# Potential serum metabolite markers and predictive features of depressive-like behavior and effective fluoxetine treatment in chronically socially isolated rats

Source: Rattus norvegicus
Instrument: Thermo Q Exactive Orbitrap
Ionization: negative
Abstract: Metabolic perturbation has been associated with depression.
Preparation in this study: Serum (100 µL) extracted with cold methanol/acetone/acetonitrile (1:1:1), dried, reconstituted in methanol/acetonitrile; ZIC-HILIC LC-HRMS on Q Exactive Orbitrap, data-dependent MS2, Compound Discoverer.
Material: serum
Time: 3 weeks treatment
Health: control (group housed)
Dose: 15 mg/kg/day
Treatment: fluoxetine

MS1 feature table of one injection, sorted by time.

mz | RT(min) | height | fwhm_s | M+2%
153.0204 | 5.82 | 7.3e4 | 20 | -
155.0474 | 5.82 | 7.0e4 | 17 | -
221.0127 | 5.82 | 6.0e4 | 17 | -
154.0157 | 5.82 | 5.7e4 | 26 | -
109.0308 | 5.82 | 5.5e4 | 13 | -
263.0229 | 5.82 | 3.7e4 | 17 | -
166.0155 | 5.82 | 2.8e4 | 76 | -
629.2997 | 5.82 | 2.1e4 | 20 | -
116.0084 | 5.82 | 1.6e4 | 56 | -
188.0461 | 5.82 | 1.6e4 | 43 | -
326.0734 | 5.82 | 1.4e4 | 23 | -
144.1040 | 5.82 | 1.4e4 | 13 | -
294.0941 | 5.82 | 1.1e4 | 13 | -
86.0002 | 5.87 | 2.6e5 | 23 | -
389.1202 | 5.87 | 2.3e5 | 20 | -
336.1518 | 5.87 | 1.7e5 | 20 | -
75.0089 | 5.87 | 1.6e5 | 59 | -
282.1346 | 5.87 | 1.5e5 | 17 | -
208.0621 | 5.87 | 1.3e5 | 23 | -
206.0827 | 5.87 | 1.0e5 | 20 | -
502.1567 | 5.87 | 8.6e4 | 13 | -
653.2570 | 5.87 | 7.8e4 | 13 | -
362.1014 | 5.87 | 6.1e4 | 20 | -
276.0182 | 5.87 | 5.6e4 | 16 | -
89.0017 | 5.87 | 5.3e4 | 23 | -
186.0931 | 5.87 | 5.0e4 | 17 | -
144.0830 | 5.87 | 4.4e4 | 17 | -
311.0774 | 5.87 | 3.9e4 | 17 | -
364.0166 | 5.87 | 3.7e4 | 13 | -
432.1510 | 5.87 | 3.1e4 | 13 | -
399.1479 | 5.87 | 2.8e4 | 16 | -
269.9473 | 5.87 | 2.1e4 | 46 | -
159.0673 | 5.87 | 2.0e4 | 105 | -
236.0526 | 5.87 | 1.8e4 | 13 | -
291.1585 | 5.87 | 1.4e4 | 13 | -
219.0322 | 5.93 | 5.6e4 | 50 | -
444.3330 | 5.93 | 5.3e4 | 13 | -
205.0722 | 5.93 | 3.5e4 | 26 | -
292.0860 | 5.93 | 3.0e4 | 23 | -
361.1504 | 5.93 | 2.9e4 | 26 | -
233.0477 | 5.93 | 2.8e4 | 46 | -
204.0706 | 5.93 | 2.0e4 | 36 | -
773.5351 | 5.93 | 1.8e4 | 16 | -
232.0830 | 5.93 | 1.1e4 | 23 | -
145.0783 | 5.98 | 3.8e5 | 13 | -
203.0376 | 5.98 | 1.9e5 | 53 | -
805.4167 | 5.98 | 8.0e4 | 17 | -
351.0570 | 5.98 | 5.2e4 | 86 | -
409.0235 | 5.98 | 4.3e4 | 13 | -
185.0574 | 5.98 | 3.7e4 | 13 | -
108.0468 | 5.98 | 3.7e4 | 20 | -
747.5176 | 5.98 | 2.8e4 | 20 | -
745.5035 | 5.98 | 2.5e4 | 13 | -
544.2143 | 5.98 | 1.9e4 | 13 | -
172.0626 | 5.98 | 1.3e4 | 33 | -
192.0240 | 5.98 | 9.1e3 | 37 | -
112.9870 | 6.04 | 6.6e5 | 60 | -
144.0466 | 6.04 | 4.4e5 | 16 | -
188.0361 | 6.04 | 4.2e5 | 16 | -
473.1451 | 6.04 | 4.0e5 | 13 | -
204.0518 | 6.04 | 1.5e5 | 16 | -
137.0368 | 6.04 | 6.8e4 | 13 | -
190.0729 | 6.04 | 4.2e4 | 23 | -
253.0598 | 6.04 | 2.6e4 | 13 | -
261.0728 | 6.04 | 2.5e4 | 36 | -
168.0311 | 6.04 | 1.7e4 | 26 | -
391.1250 | 6.04 | 1.5e4 | 27 | -
181.0184 | 6.04 | 1.4e4 | 33 | -
197.0132 | 6.04 | 1.1e4 | 13 | -
142.0520 | 6.09 | 3.8e5 | 20 | -
510.2303 | 6.09 | 2.7e5 | 13 | -
280.0784 | 6.09 | 9.7e4 | 20 | -
481.1827 | 6.09 | 7.0e4 | 13 | -
406.1526 | 6.09 | 5.2e4 | 20 | -
140.1093 | 6.09 | 5.0e4 | 17 | -
350.1278 | 6.09 | 4.8e4 | 20 | -
194.1194 | 6.09 | 3.3e4 | 13 | -
99.9268 | 6.09 | 3.2e4 | 110 | -
360.1278 | 6.09 | 3.0e4 | 26 | -
199.0731 | 6.09 | 2.6e4 | 20 | -
393.1154 | 6.09 | 2.5e4 | 16 | -
212.0208 | 6.09 | 2.5e4 | 13 | -
173.0940 | 6.09 | 2.5e4 | 13 | -
359.1346 | 6.09 | 2.1e4 | 33 | -
376.1436 | 6.09 | 2.0e4 | 43 | -
490.1540 | 6.09 | 1.3e4 | 13 | -
144.0677 | 6.09 | 1.3e4 | 33 | -
274.9502 | 6.09 | 9.8e3 | 46 | -
172.0990 | 6.15 | 6.4e5 | 17 | -
248.1505 | 6.15 | 3.8e5 | 17 | -
280.0859 | 6.15 | 3.3e5 | 17 | -
328.1169 | 6.15 | 2.8e5 | 20 | 31
468.1721 | 6.15 | 2.7e5 | 20 | -
299.1572 | 6.15 | 2.3e5 | 20 | -
301.0564 | 6.15 | 2.0e5 | 23 | 16
398.1667 | 6.15 | 1.3e5 | 20 | -
152.1092 | 6.15 | 1.3e5 | 17 | -
447.1342 | 6.15 | 1.1e5 | 13 | -
115.0778 | 6.15 | 1.1e5 | 17 | -
527.1550 | 6.15 | 8.8e4 | 17 | -
592.3046 | 6.15 | 8.5e4 | 13 | -
479.1884 | 6.15 | 7.0e4 | 20 | -
186.0416 | 6.15 | 6.3e4 | 33 | -
390.1578 | 6.15 | 6.1e4 | 17 | -
377.1178 | 6.15 | 6.1e4 | 23 | -
607.2695 | 6.15 | 5.6e4 | 13 | -
594.2041 | 6.15 | 5.5e4 | 17 | -
362.1531 | 6.15 | 5.4e4 | 20 | -
412.1824 | 6.15 | 5.3e4 | 17 | -
255.9923 | 6.15 | 5.1e4 | 13 | -
136.0416 | 6.15 | 5.1e4 | 17 | -
130.0885 | 6.15 | 4.0e4 | 20 | -
392.0655 | 6.15 | 3.4e4 | 20 | -
510.2516 | 6.15 | 3.4e4 | 17 | -
110.0988 | 6.15 | 3.3e4 | 20 | -
236.0602 | 6.15 | 3.3e4 | 27 | -
393.0369 | 6.15 | 3.0e4 | 17 | -
416.1230 | 6.15 | 2.9e4 | 23 | -
134.0988 | 6.15 | 2.8e4 | 20 | -
454.0446 | 6.15 | 2.7e4 | 20 | -
179.1159 | 6.15 | 2.7e4 | 20 | -
350.0989 | 6.15 | 2.7e4 | 17 | -
362.0731 | 6.15 | 2.6e4 | 30 | -
382.1718 | 6.15 | 2.4e4 | 17 | -
440.1772 | 6.15 | 2.4e4 | 20 | -
352.1435 | 6.15 | 2.2e4 | 17 | -
456.0416 | 6.15 | 2.2e4 | 23 | -
158.0105 | 6.15 | 2.1e4 | 17 | -
254.0389 | 6.15 | 2.1e4 | 96 | -
230.1401 | 6.15 | 2.0e4 | 13 | -
861.5515 | 6.15 | 1.8e4 | 30 | -
294.1557 | 6.15 | 1.8e4 | 13 | -
73.0365 | 6.15 | 1.7e4 | 13 | -
472.0781 | 6.15 | 1.4e4 | 27 | -
155.9530 | 6.15 | 1.1e4 | 30 | -
286.0027 | 6.20 | 6.1e5 | 13 | -
246.9919 | 6.20 | 3.0e5 | 13 | -
305.0336 | 6.20 | 3.8e4 | 13 | -
276.0545 | 6.20 | 3.0e4 | 17 | -
249.0365 | 6.20 | 3.0e4 | 20 | -
260.1251 | 6.20 | 2.2e4 | 13 | -
723.4978 | 6.20 | 1.9e4 | 33 | -
142.0552 | 6.20 | 1.0e4 | 17 | -
153.0205 | 6.26 | 1.4e5 | 13 | -
109.0308 | 6.26 | 1.2e5 | 17 | -
268.0496 | 6.26 | 1.0e5 | 13 | -
294.0653 | 6.26 | 8.1e4 | 13 | -
288.1088 | 6.26 | 6.6e4 | 13 | -
221.0672 | 6.26 | 4.7e4 | 20 | -
146.9672 | 6.26 | 3.2e4 | 43 | -
100.0413 | 6.26 | 3.1e4 | 27 | -
250.0755 | 6.26 | 2.6e4 | 23 | -
764.5239 | 6.26 | 1.7e4 | 13 | -
364.0521 | 6.26 | 1.7e4 | 26 | -
218.0358 | 6.26 | 1.6e4 | 50 | -
695.4661 | 6.26 | 1.4e4 | 23 | -
285.0826 | 6.26 | 1.4e4 | 33 | -
379.1616 | 6.26 | 1.4e4 | 23 | -
89.0114 | 6.26 | 1.3e4 | 40 | -
396.1695 | 6.26 | 1.2e4 | 20 | -
75.0089 | 6.31 | 1.7e5 | 30 | -
642.2621 | 6.31 | 7.2e4 | 13 | -
525.1457 | 6.31 | 6.4e4 | 13 | -
173.0827 | 6.31 | 5.5e4 | 13 | -
371.0960 | 6.31 | 4.7e4 | 10 | -
247.0030 | 6.31 | 4.7e4 | 13 | -
89.0339 | 6.31 | 4.6e4 | 53 | -
168.0160 | 6.31 | 2.5e4 | 73 | -
297.0630 | 6.31 | 1.9e4 | 36 | -
278.9994 | 6.31 | 1.6e4 | 13 | -
84.9436 | 6.31 | 1.0e4 | 40 | -
346.1078 | 6.37 | 9.8e4 | 13 | -
157.0264 | 6.37 | 5.3e4 | 17 | -
348.1122 | 6.37 | 4.3e4 | 33 | -
738.5083 | 6.37 | 3.1e4 | 23 | -
766.5395 | 6.37 | 2.3e4 | 23 | -
113.0370 | 6.37 | 2.2e4 | 20 | -
229.0831 | 6.37 | 1.4e4 | 17 | -
71.0139 | 6.42 | 8.2e4 | 33 | -
89.0162 | 6.42 | 6.5e4 | 23 | -
395.0805 | 6.42 | 5.7e4 | 10 | -
108.0229 | 6.42 | 4.9e4 | 10 | -
671.4659 | 6.42 | 3.4e4 | 27 | -
287.1238 | 6.42 | 1.2e4 | 13 | -
699.4976 | 6.42 | 1.1e4 | 13 | -
313.0930 | 6.48 | 9.7e4 | 13 | -
312.0580 | 6.48 | 4.6e4 | 13 | -
135.0310 | 6.48 | 2.6e4 | 53 | -
173.0464 | 6.48 | 2.2e4 | 13 | -
740.5231 | 6.48 | 1.5e4 | 17 | -
232.9320 | 6.48 | 1.2e4 | 23 | -
480.1145 | 6.53 | 2.0e5 | 20 | -
74.0249 | 6.53 | 9.3e4 | 17 | -
185.0230 | 6.53 | 5.2e4 | 20 | -
255.9922 | 6.53 | 2.9e4 | 13 | -
92.0351 | 6.59 | 4.8e5 | 20 | -
337.0389 | 6.59 | 4.5e5 | 13 | -
246.0078 | 6.59 | 2.9e5 | 13 | -
126.9372 | 6.59 | 2.9e5 | 27 | -
89.0225 | 6.59 | 2.8e5 | 26 | -
433.1139 | 6.59 | 2.6e5 | 13 | -
279.6142 | 6.59 | 2.5e5 | 13 | -
453.0958 | 6.59 | 1.8e5 | 13 | -
228.0103 | 6.59 | 1.3e5 | 13 | -
380.1749 | 6.59 | 1.2e5 | 17 | -
428.9589 | 6.59 | 1.2e5 | 13 | -
345.0396 | 6.59 | 1.1e5 | 10 | -
220.9878 | 6.59 | 1.1e5 | 13 | -
278.0702 | 6.59 | 1.0e5 | 17 | -
203.0680 | 6.59 | 8.9e4 | 13 | -
349.0024 | 6.59 | 8.6e4 | 13 | -
247.0282 | 6.59 | 7.8e4 | 23 | -
117.0320 | 6.59 | 6.9e4 | 13 | -
277.0386 | 6.59 | 6.5e4 | 10 | -
205.0358 | 6.59 | 5.7e4 | 17 | -
264.0546 | 6.59 | 5.6e4 | 17 | -
262.9862 | 6.59 | 4.4e4 | 13 | -
180.0344 | 6.59 | 4.2e4 | 17 | -
175.0176 | 6.59 | 4.0e4 | 30 | -
306.1015 | 6.59 | 2.9e4 | 20 | -
88.0046 | 6.59 | 2.6e4 | 50 | -
195.0339 | 6.59 | 2.5e4 | 26 | -
329.9685 | 6.59 | 1.7e4 | 93 | -
257.8193 | 6.59 | 1.4e4 | 23 | -
112.0178 | 6.59 | 1.2e4 | 27 | -
133.0155 | 6.65 | 6.7e5 | 27 | -
163.0622 | 6.65 | 5.2e5 | 13 | -
289.0387 | 6.65 | 4.9e5 | 13 | -
221.9738 | 6.65 | 4.3e5 | 13 | -
269.0877 | 6.65 | 4.0e5 | 13 | -
173.9983 | 6.65 | 3.1e5 | 13 | -
280.6220 | 6.65 | 2.9e5 | 17 | -
86.0001 | 6.65 | 2.8e5 | 33 | -
130.0521 | 6.65 | 2.6e5 | 13 | -
116.9299 | 6.65 | 2.6e5 | 20 | -
164.0588 | 6.65 | 2.5e5 | 13 | -
122.9771 | 6.65 | 2.3e5 | 13 | -
215.0334 | 6.65 | 2.3e5 | 20 | -
214.9743 | 6.65 | 2.2e5 | 13 | -
253.0354 | 6.65 | 2.1e5 | 17 | -
251.0773 | 6.65 | 2.1e5 | 13 | -
157.0153 | 6.65 | 2.0e5 | 23 | -
113.0258 | 6.65 | 2.0e5 | 23 | -
75.0089 | 6.65 | 1.9e5 | 20 | -
376.6431 | 6.65 | 1.9e5 | 10 | -
207.9947 | 6.65 | 1.7e5 | 20 | -
356.0986 | 6.65 | 1.5e5 | 13 | -
310.0966 | 6.65 | 1.3e5 | 13 | -
160.0261 | 6.65 | 1.2e5 | 17 | -
191.0205 | 6.65 | 1.1e5 | 60 | -
268.0376 | 6.65 | 1.0e5 | 20 | -
278.6061 | 6.65 | 8.5e4 | 10 | -
160.8979 | 6.65 | 8.0e4 | 20 | -
300.0393 | 6.65 | 8.0e4 | 13 | -
120.9025 | 6.65 | 7.1e4 | 159 | -
263.0230 | 6.65 | 7.0e4 | 17 | -
283.1033 | 6.65 | 6.9e4 | 13 | -
291.1085 | 6.65 | 6.8e4 | 17 | -
265.1478 | 6.65 | 6.5e4 | 20 | -
170.8341 | 6.65 | 6.1e4 | 20 | -
349.0944 | 6.65 | 6.0e4 | 13 | -
326.9620 | 6.65 | 5.6e4 | 10 | -
295.0128 | 6.65 | 5.5e4 | 17 | -
110.9771 | 6.65 | 5.3e4 | 20 | -
324.9655 | 6.65 | 4.8e4 | 13 | -
177.0413 | 6.65 | 4.6e4 | 17 | -
63.9925 | 6.65 | 4.3e4 | 23 | -
325.1838 | 6.65 | 4.1e4 | 20 | -
216.0516 | 6.65 | 4.1e4 | 20 | -
371.0959 | 6.65 | 4.0e4 | 13 | -
277.0539 | 6.65 | 4.0e4 | 13 | -
206.9974 | 6.65 | 3.8e4 | 17 | -
311.1686 | 6.65 | 3.7e4 | 20 | -
168.8372 | 6.65 | 3.5e4 | 20 | -
96.9610 | 6.65 | 3.4e4 | 20 | -
172.8310 | 6.65 | 3.1e4 | 17 | -
164.8919 | 6.65 | 3.1e4 | 23 | -
102.9579 | 6.65 | 3.1e4 | 23 | -
309.1740 | 6.65 | 3.1e4 | 20 | -
197.0075 | 6.65 | 3.0e4 | 23 | -
204.0882 | 6.65 | 2.9e4 | 37 | -
205.0722 | 6.65 | 2.8e4 | 20 | -
117.9300 | 6.65 | 2.8e4 | 20 | -
159.0309 | 6.65 | 2.8e4 | 23 | -
392.1383 | 6.65 | 2.8e4 | 20 | -
69.0346 | 6.65 | 2.7e4 | 20 | -
219.0514 | 6.65 | 2.2e4 | 20 | -
353.2004 | 6.65 | 2.2e4 | 17 | -
203.0568 | 6.65 | 2.2e4 | 33 | -
165.9070 | 6.65 | 2.2e4 | 37 | -
275.0709 | 6.65 | 2.1e4 | 30 | -
94.9816 | 6.65 | 2.1e4 | 17 | -
189.9976 | 6.65 | 2.0e4 | 36 | -
441.1422 | 6.65 | 2.0e4 | 13 | -
165.0315 | 6.65 | 1.8e4 | 47 | -
321.1190 | 6.65 | 1.8e4 | 27 | -
276.0774 | 6.65 | 1.7e4 | 17 | -
62.9853 | 6.65 | 1.4e4 | 40 | -
138.9719 | 6.65 | 1.4e4 | 27 | -
137.9061 | 6.65 | 1.2e4 | 33 | -
222.0809 | 6.70 | 3.8e5 | 13 | -
132.8691 | 6.70 | 2.8e5 | 47 | -
164.0397 | 6.70 | 2.2e5 | 13 | -
301.0564 | 6.70 | 1.6e5 | 23 | -
162.8401 | 6.70 | 1.2e5 | 17 | -
261.0786 | 6.70 | 1.2e5 | 17 | -
160.8430 | 6.70 | 1.1e5 | 27 | -
168.0345 | 6.70 | 9.9e4 | 13 | -
277.0736 | 6.70 | 8.2e4 | 20 | -
199.0285 | 6.70 | 7.0e4 | 13 | -
140.0113 | 6.70 | 6.9e4 | 20 | -
230.9971 | 6.70 | 6.9e4 | 27 | -
217.0299 | 6.70 | 6.6e4 | 23 | -
790.5395 | 6.70 | 6.5e4 | 10 | -
792.5549 | 6.70 | 6.5e4 | 13 | -
425.1472 | 6.70 | 6.4e4 | 13 | -
164.8369 | 6.70 | 5.2e4 | 17 | -
191.0570 | 6.70 | 4.4e4 | 37 | -
820.5870 | 6.70 | 4.2e4 | 10 | -
163.9092 | 6.70 | 4.1e4 | 23 | -
336.1117 | 6.70 | 4.1e4 | 20 | -
175.0340 | 6.70 | 3.8e4 | 13 | -
280.0860 | 6.70 | 3.3e4 | 20 | -
788.5234 | 6.70 | 3.1e4 | 13 | -
347.0791 | 6.70 | 3.1e4 | 13 | -
90.0195 | 6.70 | 2.7e4 | 120 | -
119.9483 | 6.70 | 2.5e4 | 17 | -
144.9605 | 6.70 | 2.5e4 | 23 | -
240.9791 | 6.70 | 2.5e4 | 23 | -
133.9930 | 6.70 | 2.5e4 | 20 | -
325.8997 | 6.70 | 2.4e4 | 13 | -
126.9063 | 6.70 | 2.4e4 | 27 | -
361.1504 | 6.70 | 2.4e4 | 23 | -
105.0241 | 6.70 | 2.2e4 | 60 | -
320.0806 | 6.70 | 1.7e4 | 43 | -
172.0261 | 6.70 | 1.3e4 | 20 | -
145.0153 | 6.70 | 1.1e4 | 60 | -
216.0993 | 6.76 | 5.7e5 | 13 | -
173.0939 | 6.76 | 1.0e5 | 13 | -
178.8813 | 6.76 | 8.7e4 | 17 | -
447.0933 | 6.76 | 6.8e4 | 17 | -
808.5500 | 6.76 | 6.6e4 | 10 | -
247.0828 | 6.76 | 6.2e4 | 20 | -
197.0132 | 6.76 | 4.0e4 | 20 | -
187.8617 | 6.76 | 3.4e4 | 13 | -
89.0352 | 6.76 | 2.7e4 | 40 | -
229.0486 | 6.76 | 2.7e4 | 13 | -
141.8692 | 6.76 | 2.3e4 | 17 | -
391.0882 | 6.76 | 2.2e4 | 27 | -
203.0376 | 6.81 | 1.9e5 | 17 | -
187.0427 | 6.81 | 1.9e5 | 13 | -
182.9976 | 6.81 | 1.4e5 | 13 | -
279.0946 | 6.81 | 6.9e4 | 13 | -
322.0948 | 6.81 | 5.6e4 | 30 | -
219.0322 | 6.81 | 4.5e4 | 13 | -
138.0319 | 6.81 | 3.8e4 | 17 | -
217.0529 | 6.81 | 3.7e4 | 13 | -
115.0221 | 6.81 | 3.0e4 | 13 | -
259.9629 | 6.81 | 2.9e4 | 70 | -
248.9219 | 6.81 | 2.5e4 | 47 | -
173.9876 | 6.81 | 9.6e3 | 20 | -
129.0319 | 6.81 | 8.8e3 | 27 | -
748.5295 | 6.87 | 5.9e5 | 13 | -
266.0703 | 6.87 | 3.6e5 | 17 | -
778.5765 | 6.87 | 3.0e5 | 13 | -
774.5448 | 6.87 | 2.7e5 | 13 | -
746.5138 | 6.87 | 2.6e5 | 10 | -
445.0776 | 6.87 | 2.3e5 | 10 | -
776.5603 | 6.87 | 2.0e5 | 13 | -
326.0881 | 6.87 | 9.7e4 | 13 | -
238.0758 | 6.87 | 9.3e4 | 17 | -
197.0674 | 6.87 | 8.6e4 | 13 | -
89.0031 | 6.87 | 7.9e4 | 34 | -
806.6064 | 6.87 | 7.1e4 | 10 | -
89.0356 | 6.87 | 4.4e4 | 23 | -
314.1013 | 6.87 | 4.1e4 | 10 | -
302.0341 | 6.87 | 3.2e4 | 13 | -
233.0478 | 6.87 | 1.1e4 | 27 | -
91.0043 | 6.92 | 6.3e5 | 100 | -
722.5140 | 6.92 | 3.1e5 | 14 | -
181.0376 | 6.92 | 2.6e5 | 10 | -
341.1201 | 6.92 | 1.6e5 | 14 | -
158.0832 | 6.92 | 1.2e5 | 17 | -
394.1538 | 6.92 | 4.6e4 | 37 | -
234.1350 | 6.92 | 3.7e4 | 14 | -
294.1791 | 6.92 | 1.5e4 | 37 | -
109.0421 | 6.92 | 1.1e4 | 80 | -
766.5400 | 6.98 | 3.5e5 | 13 | 13
89.0222 | 6.98 | 3.3e5 | 27 | -
173.9983 | 6.98 | 2.6e5 | 13 | -
338.0882 | 6.98 | 2.0e5 | 13 | -
883.5348 | 6.98 | 2.0e5 | 20 | -
179.0028 | 6.98 | 1.9e5 | 17 | -
214.9744 | 6.98 | 1.4e5 | 13 | -
428.9589 | 6.98 | 8.2e4 | 13 | -
764.5242 | 6.98 | 6.9e4 | 13 | -
657.2549 | 6.98 | 6.3e4 | 13 | -
762.5091 | 6.98 | 4.4e4 | 17 | -
459.0931 | 6.98 | 4.3e4 | 10 | -
881.5187 | 6.98 | 3.6e4 | 17 | -
